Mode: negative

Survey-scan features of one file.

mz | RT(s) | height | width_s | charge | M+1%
154.950 | 971 | 7.4e0 | 4 | - | -
406.280 | 972 | 3.8e1 | 5 | - | -
713.186 | 972 | 2.5e1 | 7 | - | -
656.511 | 972 | 2.2e1 | 6 | - | -
162.845 | 972 | 1.8e1 | 5 | - | -
118.925 | 972 | 1.3e1 | 6 | - | -
234.820 | 972 | 3.9e1 | 11 | - | -
713.171 | 972 | 2.9e1 | 5 | - | -
183.857 | 972 | 1.0e1 | 9 | - | -
714.196 | 973 | 1.9e1 | 5 | 1 | 53
135.900 | 973 | 1.7e1 | 2 | - | -
283.793 | 973 | 9.2e0 | 3 | - | -
264.172 | 973 | 8.1e0 | 6 | - | -
710.571 | 973 | 7.1e0 | 5 | - | -
160.847 | 974 | 2.0e1 | 9 | - | -
468.329 | 974 | 1.0e1 | 4 | - | -
406.272 | 974 | 3.3e1 | 3 | - | -
1001.293 | 974 | 1.9e1 | 4 | - | -
184.863 | 975 | 2.6e1 | 5 | - | -
451.332 | 975 | 1.9e1 | 8 | - | -
485.284 | 975 | 1.8e1 | 5 | - | -
150.894 | 975 | 8.1e0 | 4 | - | -
486.282 | 975 | 7.5e0 | 6 | - | -
263.166 | 976 | 2.2e1 | 3 | - | -
236.817 | 976 | 1.7e1 | 8 | - | -
125.934 | 976 | 3.0e1 | 5 | - | -
339.204 | 976 | 1.0e1 | 4 | - | -
145.924 | 976 | 7.1e0 | 5 | - | -
670.532 | 976 | 6.1e0 | 7 | - | -
127.873 | 976 | 5.1e0 | 7 | - | -
136.896 | 977 | 3.0e1 | 4 | - | -
136.893 | 978 | 4.1e1 | 24 | - | -
325.190 | 978 | 2.2e1 | 6 | - | -
218.827 | 978 | 2.0e1 | 3 | - | -
627.436 | 978 | 1.8e1 | 5 | - | -
264.168 | 978 | 1.2e1 | 10 | - | -
233.159 | 978 | 1.1e1 | 6 | - | -
507.348 | 978 | 1.1e1 | 5 | - | -
120.897 | 978 | 8.1e0 | 12 | - | -
173.876 | 978 | 6.1e0 | 3 | - | -
